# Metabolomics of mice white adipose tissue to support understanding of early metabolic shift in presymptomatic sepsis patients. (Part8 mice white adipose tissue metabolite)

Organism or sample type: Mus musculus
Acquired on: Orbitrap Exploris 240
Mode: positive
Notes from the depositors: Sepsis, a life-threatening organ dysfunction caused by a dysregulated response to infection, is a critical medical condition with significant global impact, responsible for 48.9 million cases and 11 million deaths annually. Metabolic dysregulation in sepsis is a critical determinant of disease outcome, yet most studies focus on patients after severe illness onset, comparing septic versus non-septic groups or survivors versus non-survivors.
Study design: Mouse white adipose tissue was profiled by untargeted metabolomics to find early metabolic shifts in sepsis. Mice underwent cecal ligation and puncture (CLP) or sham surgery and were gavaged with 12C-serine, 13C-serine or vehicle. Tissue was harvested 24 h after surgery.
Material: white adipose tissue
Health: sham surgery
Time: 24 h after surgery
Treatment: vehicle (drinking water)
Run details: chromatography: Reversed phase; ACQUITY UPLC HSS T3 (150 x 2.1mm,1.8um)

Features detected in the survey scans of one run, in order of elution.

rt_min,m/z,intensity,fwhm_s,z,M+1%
9.29,221.190,1.2e5,8,-,-
9.29,198.185,1.1e5,9,-,-
9.29,193.143,9.1e4,21,-,-
9.29,121.101,8.9e4,22,-,-
9.30,268.227,9.8e5,5,1,19
9.30,637.468,2.3e5,18,2,66
9.30,239.237,1.0e5,3,-,-
9.31,298.274,1.0e5,3,-,-
9.31,296.899,1.0e5,7,-,-
9.31,190.077,1.0e5,14,-,-
9.32,373.306,5.9e5,4,-,-
9.35,214.217,1.6e5,4,-,-
9.35,211.169,1.3e5,43,-,-
9.35,225.132,1.1e5,57,-,-
9.36,429.319,5.8e5,3,1,22
9.36,387.274,5.5e5,9,1,27
9.36,531.258,4.3e5,4,-,-
9.36,407.336,1.7e5,4,-,-
9.36,72.044,9.2e4,9,-,-
9.37,213.185,9.3e4,5,-,-
9.38,542.324,8.1e5,4,1,28
9.38,395.276,1.4e5,6,-,-
9.38,355.285,1.4e5,6,-,-
9.38,158.097,1.1e5,23,-,-
9.38,134.959,9.3e4,13,-,-
9.39,247.227,5.0e5,6,-,-
9.39,387.215,9.4e4,8,-,-
9.39,295.226,8.8e4,7,-,-
9.40,253.216,1.9e5,10,-,-
9.41,623.453,1.5e5,13,2,74
9.41,267.232,8.8e4,11,-,-
9.42,405.285,7.8e5,5,1,19
9.42,271.190,3.5e5,4,-,-
9.42,115.039,1.5e5,6,-,-
9.42,443.241,1.5e5,7,-,-
9.42,398.275,1.4e5,9,-,-
9.42,158.154,1.0e5,40,-,-
9.42,129.055,8.9e4,20,-,-
9.43,293.172,2.5e5,4,-,-
9.43,288.216,2.2e5,3,-,-
9.43,473.345,2.0e5,3,-,-
9.43,741.458,1.9e5,5,2,71
9.43,413.251,1.5e5,3,-,-
9.43,575.284,1.1e5,3,-,-
9.43,373.259,1.0e5,3,-,-
9.44,341.305,9.1e5,10,1,21
9.44,364.227,2.2e5,5,-,-
9.44,267.268,1.6e5,16,-,-
9.46,697.432,4.5e5,6,2,75
9.46,719.445,2.8e5,6,2,80
9.46,390.358,1.5e5,11,-,-
9.47,376.342,8.5e5,11,1,25
9.47,675.419,6.4e5,5,2,86
9.47,397.271,4.1e5,12,-,-
9.47,344.226,3.3e5,9,-,-
9.47,393.309,2.6e5,3,-,-
9.47,199.180,2.2e5,55,-,-
9.47,615.957,2.0e5,14,-,-
9.47,209.190,1.8e5,8,-,-
9.47,383.304,1.5e5,11,-,-
9.47,349.181,1.4e5,7,-,-
9.47,665.460,1.2e5,3,-,-
9.47,540.307,1.2e5,3,-,-
9.47,601.941,1.1e5,12,-,-
9.47,99.080,9.6e4,5,-,-
9.47,225.184,9.2e4,5,-,-
9.48,653.406,9.5e5,5,2,69
9.49,214.217,1.5e5,3,-,-
9.49,87.085,1.0e5,8,-,-
9.49,482.405,8.9e4,11,-,-
9.51,704.516,1.4e5,3,-,-
9.51,163.112,9.2e4,7,-,-
9.51,97.101,8.9e4,8,-,-
9.51,600.697,8.9e4,37,-,-
9.52,660.489,1.7e5,3,-,-
9.52,409.329,1.5e5,14,-,-
9.53,258.243,9.5e5,6,1,15
9.53,615.456,2.6e5,21,-,-
9.53,616.462,2.6e5,5,-,-
9.53,452.314,1.7e5,8,-,-
9.53,115.039,1.3e5,9,-,-
9.53,89.071,9.3e4,14,-,-
9.53,387.347,8.9e4,11,-,-
9.54,636.399,9.9e5,3,1,32
9.54,572.437,3.1e5,3,-,-
9.54,601.440,1.8e5,12,-,-
9.54,395.276,1.5e5,3,-,-
9.54,355.285,1.3e5,5,-,-
9.55,425.215,9.7e5,4,1,21
9.55,329.160,8.2e5,4,1,18
9.55,528.411,3.7e5,3,-,-
9.55,269.209,2.9e5,4,-,-
9.55,264.253,2.7e5,4,-,-
9.55,280.225,2.4e5,5,-,-
9.55,361.222,2.2e5,4,-,-
9.55,513.322,1.3e5,39,-,-
9.55,434.277,1.1e5,7,-,-
9.56,143.070,9.1e4,7,-,-
9.58,440.358,5.8e5,4,1,23
9.58,484.384,3.9e5,4,-,-
9.58,516.306,3.4e5,4,-,-
9.58,115.039,1.3e5,4,-,-
9.58,446.774,1.1e5,7,-,-
9.58,244.227,1.0e5,5,-,-
9.58,392.287,9.9e4,34,-,-
9.59,680.425,7.4e5,3,1,34
9.59,396.332,6.7e5,4,1,26
9.59,284.331,6.7e5,7,1,20
9.59,308.279,5.8e5,4,-,-
9.59,335.279,5.6e5,4,-,-
9.59,600.468,5.4e5,5,1,36
9.59,352.306,5.4e5,4,-,-
9.59,506.324,2.0e5,3,-,-
9.59,408.253,2.0e5,8,-,-
9.59,557.348,9.4e4,11,-,-
9.60,936.568,5.2e5,8,1,61
9.60,579.426,1.7e5,14,-,-
9.60,298.310,9.5e4,7,-,-
9.61,330.337,6.1e5,4,1,26
9.61,468.787,1.5e5,4,-,-
9.61,235.206,1.0e5,3,-,-
9.61,293.209,1.0e5,5,-,-
9.61,243.195,8.8e4,10,-,-
9.62,455.288,9.5e5,9,2,59
9.62,892.541,7.3e5,8,1,58
9.62,724.451,4.1e5,4,1,44
9.62,644.495,2.1e5,5,-,-
9.62,341.172,1.9e5,4,-,-
9.62,298.274,1.5e5,7,-,-
9.62,280.263,1.2e5,7,-,-
9.64,848.515,1.0e6,9,1,55
9.64,433.274,3.8e5,10,2,61
9.64,115.039,1.4e5,4,-,-
9.65,387.274,3.1e5,4,-,-
9.65,452.280,2.0e5,10,-,-
9.65,768.477,1.8e5,4,-,-
9.65,320.243,1.8e5,5,-,-
9.65,355.285,1.5e5,4,-,-
9.65,298.347,1.4e5,4,-,-
9.65,105.070,8.9e4,3,-,-
9.65,189.112,8.7e4,4,-,-
9.66,405.285,8.4e5,5,1,25
9.66,395.277,1.7e5,3,-,-
9.66,443.240,9.9e4,3,-,-
9.67,375.290,4.6e5,4,2,51
9.69,185.117,9.5e5,5,-,-
9.69,231.159,8.1e5,4,1,17
9.69,318.264,6.1e5,7,-,-
9.69,325.178,2.1e5,7,-,-
9.69,139.112,1.9e5,5,-,-
9.69,199.133,1.9e5,6,-,-
9.69,332.279,1.7e5,6,-,-
9.69,497.309,1.0e5,7,-,-
9.70,397.304,4.3e5,4,-,-
9.70,593.442,2.4e5,21,-,-
9.70,301.216,1.5e5,3,-,-
9.71,672.411,9.9e5,9,1,43
9.71,115.038,1.5e5,5,-,-
9.71,183.138,8.8e4,15,-,-
9.72,441.330,1.6e5,4,-,-
9.72,319.267,1.1e5,5,-,-
9.72,356.279,1.0e5,7,-,-
9.72,86.060,9.0e4,71,-,-
9.73,628.385,7.9e5,9,1,43
9.73,518.324,2.9e5,4,-,-
9.73,782.570,9.3e4,49,-,-
9.73,267.231,8.8e4,103,-,-
9.74,584.358,5.0e5,10,1,44
9.74,372.347,3.8e5,4,-,-
9.74,496.306,2.4e5,10,-,-
9.74,394.329,1.9e5,3,-,-
9.74,177.112,1.9e5,5,-,-
9.74,557.413,1.7e5,11,2,80
9.74,71.049,1.3e5,3,-,-
9.74,70.073,1.2e5,13,-,-
9.74,491.309,1.1e5,45,-,-
9.74,255.158,9.3e4,53,-,-
9.75,444.362,8.2e5,5,1,31
9.75,540.332,4.1e5,9,1,29
9.75,449.318,3.4e5,3,-,-
9.75,593.944,1.9e5,18,-,-
9.76,281.912,8.7e4,10,-,-
9.78,343.296,2.3e5,5,-,-
9.78,291.195,9.0e4,63,-,-
9.79,267.194,1.6e5,10,-,-
9.82,87.084,2.3e5,13,-,-
9.82,406.121,2.1e5,4,-,-
9.82,244.227,9.3e4,32,-,-
9.83,209.190,2.0e5,6,-,-
9.84,87.077,2.2e5,10,-,-
9.84,535.400,1.3e5,16,2,57
9.84,544.341,1.0e5,4,-,-
9.85,299.222,1.2e5,3,-,-
9.85,339.214,1.0e5,3,-,-
9.86,383.141,1.7e5,3,-,-
9.86,240.232,1.1e5,4,-,-
9.87,214.217,2.4e5,4,-,-
9.88,701.409,9.4e4,27,-,-
9.89,494.324,8.2e5,4,1,24
9.89,301.238,1.4e5,4,-,-
9.90,343.332,6.9e5,4,1,21
9.90,557.348,9.8e4,27,-,-
9.90,223.169,9.4e4,84,-,-
9.92,227.201,2.9e5,6,-,-
9.92,311.219,1.4e5,6,-,-
9.92,535.335,9.9e4,39,-,-
9.93,289.237,1.7e5,5,-,-
9.93,355.246,1.1e5,4,-,-
9.94,571.429,2.6e5,18,2,70
9.94,513.387,1.3e5,10,-,-
9.95,269.211,1.0e5,45,-,-
9.96,412.379,2.7e5,5,-,-
9.96,329.211,1.9e5,4,-,-
9.96,276.290,1.6e5,4,-,-
9.96,356.352,1.6e5,4,-,-
9.96,127.112,1.5e5,9,-,-
9.96,614.448,1.3e5,3,-,-
9.97,285.242,3.4e5,9,-,-
9.97,243.195,1.5e5,9,-,-
9.97,570.421,1.2e5,3,-,-
9.99,371.101,4.2e5,4,1,26
9.99,445.120,3.5e5,4,1,39
9.99,480.157,3.3e5,4,-,-
9.99,297.082,3.0e5,4,-,-
9.99,223.064,2.1e5,5,-,-
9.99,167.055,1.6e5,3,-,-
9.99,526.395,1.3e5,3,-,-
9.99,438.343,1.3e5,3,-,-
9.99,482.369,1.1e5,3,-,-
9.99,193.970,9.8e4,89,-,-
10.00,481.158,1.8e5,3,-,-
10.01,115.039,1.5e5,36,-,-
10.01,99.044,1.0e5,198,-,-
10.03,566.322,2.5e5,5,-,-
10.04,287.149,9.6e4,52,-,-
10.05,542.322,2.4e5,3,-,-
10.05,367.251,1.6e5,4,-,-
10.05,400.342,1.5e5,4,-,-
10.05,358.241,1.3e5,7,-,-
10.06,353.230,3.2e5,9,-,-
10.06,294.240,2.4e5,5,-,-
10.06,309.240,1.2e5,23,-,-
10.06,359.243,1.0e5,45,-,-
10.07,398.233,1.1e5,3,-,-
10.07,111.080,8.7e4,23,-,-
10.08,549.918,1.6e5,16,-,-
10.11,549.416,2.1e5,18,-,-
10.12,323.916,9.2e4,18,-,-
10.14,360.362,1.8e5,5,-,-
10.16,228.232,1.0e6,5,1,16
10.16,250.214,1.4e5,5,-,-
10.16,521.325,1.1e5,5,-,-
10.19,281.247,1.6e5,36,-,-
10.19,321.240,1.3e5,12,-,-
10.19,283.225,8.9e4,6,-,-
10.20,299.258,8.7e5,9,1,18
10.20,313.274,4.8e5,12,1,19
10.22,387.322,9.8e4,4,-,-
10.23,508.341,1.9e5,5,-,-
10.23,542.426,1.1e5,3,-,-
10.26,261.242,5.7e5,5,-,-
10.27,320.316,2.6e5,4,-,-
10.27,303.289,2.0e5,5,-,-
10.27,383.246,8.8e4,3,-,-
10.28,568.340,2.5e5,4,1,39
10.28,394.214,1.3e5,4,-,-
10.28,631.393,9.2e4,42,-,-
10.29,363.172,7.3e5,4,1,25
10.29,385.154,3.5e5,4,-,-
10.29,326.269,2.7e5,8,-,-
10.29,305.269,1.5e5,5,-,-
10.29,311.295,1.4e5,7,-,-
10.29,265.253,1.0e5,11,-,-
10.30,303.253,9.6e4,3,-,-
10.30,281.210,8.8e4,3,-,-
10.31,283.263,3.8e5,91,1,26
10.31,325.235,2.7e5,4,-,-
10.31,213.160,8.7e4,282,-,-
10.32,527.403,1.9e5,20,2,69
10.32,345.257,1.0e5,3,-,-
10.34,544.340,7.1e5,5,1,32
10.34,370.295,4.1e5,11,1,26
10.34,502.374,1.1e5,7,-,-
10.34,399.272,1.1e5,6,-,-
10.34,590.426,9.1e4,5,-,-
10.36,455.288,9.3e4,9,-,-
10.38,414.321,2.5e5,10,1,30
10.38,458.348,1.6e5,10,-,-
10.39,615.455,8.7e4,11,-,-
10.40,520.340,5.8e5,5,1,25
10.41,570.356,1.4e5,5,-,-
10.41,463.343,9.9e4,9,-,-
10.42,183.138,8.7e4,59,-,-
10.43,198.185,1.1e5,52,-,-
10.43,441.330,1.1e5,4,-,-
10.45,284.267,9.5e4,5,-,-
10.46,471.236,6.6e5,5,1,20
10.46,364.342,6.4e5,5,1,26
10.46,449.254,3.8e5,5,1,21
10.46,206.089,8.9e4,63,-,-
10.48,371.101,5.1e5,5,1,36
10.48,444.299,4.2e5,5,1,19
10.48,487.210,2.5e5,5,-,-
10.48,347.316,2.1e5,5,-,-
10.48,403.128,1.4e5,3,-,-
10.49,701.409,1.0e5,37,-,-
10.50,505.390,1.5e5,15,-,-
10.50,99.080,8.9e4,55,-,-
10.51,228.232,4.2e5,6,1,18
10.51,776.573,9.2e4,7,-,-
10.54,688.521,2.3e5,10,1,41
10.54,314.269,1.9e5,4,-,-
10.56,645.498,1.1e5,10,-,-
10.57,279.232,1.8e5,16,-,-
10.57,213.185,1.0e5,51,-,-
10.59,565.855,8.7e4,21,-,-
10.61,488.325,1.0e6,5,1,21
10.61,408.368,7.7e5,5,1,27
10.61,379.238,4.8e5,4,1,21
10.61,515.263,3.7e5,5,1,31
10.61,493.281,3.4e5,5,1,31
10.61,362.211,2.0e5,5,-,-
10.61,391.342,1.6e5,4,-,-
10.61,531.236,1.3e5,4,-,-
10.61,384.194,1.2e5,5,-,-
10.62,250.086,3.0e5,5,-,-
10.62,520.338,2.1e5,6,-,-
10.62,572.453,1.2e5,3,-,-
10.62,463.342,9.3e4,3,-,-
10.63,512.416,5.5e5,6,1,34
10.63,546.355,1.9e5,5,-,-
10.63,135.080,1.1e5,7,-,-
10.63,441.330,1.0e5,4,-,-
10.63,119.086,8.7e4,16,-,-
10.64,194.115,6.1e5,6,-,-
10.64,188.128,2.4e5,5,-,-
10.64,173.117,2.2e5,8,-,-
10.64,521.829,1.0e5,29,-,-
10.64,137.096,9.1e4,66,-,-
10.64,361.306,8.7e4,3,-,-
10.65,172.133,8.1e5,7,1,11
10.65,341.209,3.0e5,5,-,-
10.65,320.279,2.2e5,5,-,-
10.65,211.206,1.5e5,4,-,-
10.65,189.112,1.4e5,7,-,-
10.65,67.054,8.7e4,14,-,-
10.66,352.246,1.0e5,3,-,-
10.66,776.574,9.9e4,5,-,-
10.66,187.133,9.0e4,51,-,-
10.67,468.389,4.7e5,11,-,-
10.67,323.916,9.4e4,28,-,-
10.68,749.463,1.4e5,6,2,98
10.68,87.085,1.0e5,4,-,-
10.68,363.310,9.6e4,9,-,-
10.68,624.236,9.2e4,17,-,-
10.70,691.350,1.3e5,48,-,-
10.71,732.547,1.9e5,5,-,-
10.72,727.450,2.1e5,6,2,84
10.72,261.221,1.8e5,5,-,-
10.73,532.351,9.1e5,5,1,24
10.73,452.395,8.8e5,5,1,25
10.73,401.338,2.1e5,5,-,-
10.73,457.350,1.5e5,5,-,-
10.73,559.289,1.4e5,4,-,-
10.73,472.780,9.1e4,26,-,-
10.74,689.524,9.9e4,5,-,-
10.75,705.437,2.6e5,7,2,93
10.76,644.494,3.3e5,6,1,34
10.77,683.424,3.5e5,6,2,91
10.79,600.468,4.5e5,6,1,38
10.80,556.442,5.6e5,6,1,32
10.80,661.411,5.4e5,5,2,77
10.82,639.398,6.7e5,7,2,64
10.82,529.382,1.1e5,4,-,-
10.84,368.425,3.4e5,59,-,-
10.84,507.369,1.1e5,5,-,-
10.85,496.421,8.1e5,5,1,30
10.85,700.264,1.4e5,60,-,-
10.85,144.983,8.8e4,76,-,-
10.86,617.385,7.9e5,5,2,60
10.86,576.378,3.7e5,5,-,-
10.86,485.356,1.3e5,5,-,-
10.86,469.393,1.3e5,8,-,-
10.86,548.452,9.0e4,3,-,-
10.87,358.308,1.0e5,11,-,-
10.88,424.363,3.6e5,6,-,-
10.89,595.372,9.3e5,5,2,72
10.89,115.039,1.4e5,51,-,-
10.89,672.490,1.3e5,5,-,-
10.89,504.389,1.2e5,24,-,-
10.89,363.311,9.6e4,5,-,-
10.90,336.326,3.4e5,14,1,23
10.90,463.342,1.9e5,5,-,-
10.90,319.284,9.4e4,30,-,-
10.91,558.403,1.3e5,7,-,-
10.91,291.232,9.1e4,3,-,-
10.92,573.358,1.0e6,5,2,64
10.92,503.887,2.1e5,20,-,-
10.92,441.330,1.8e5,5,2,64
10.92,580.416,1.1e5,8,-,-
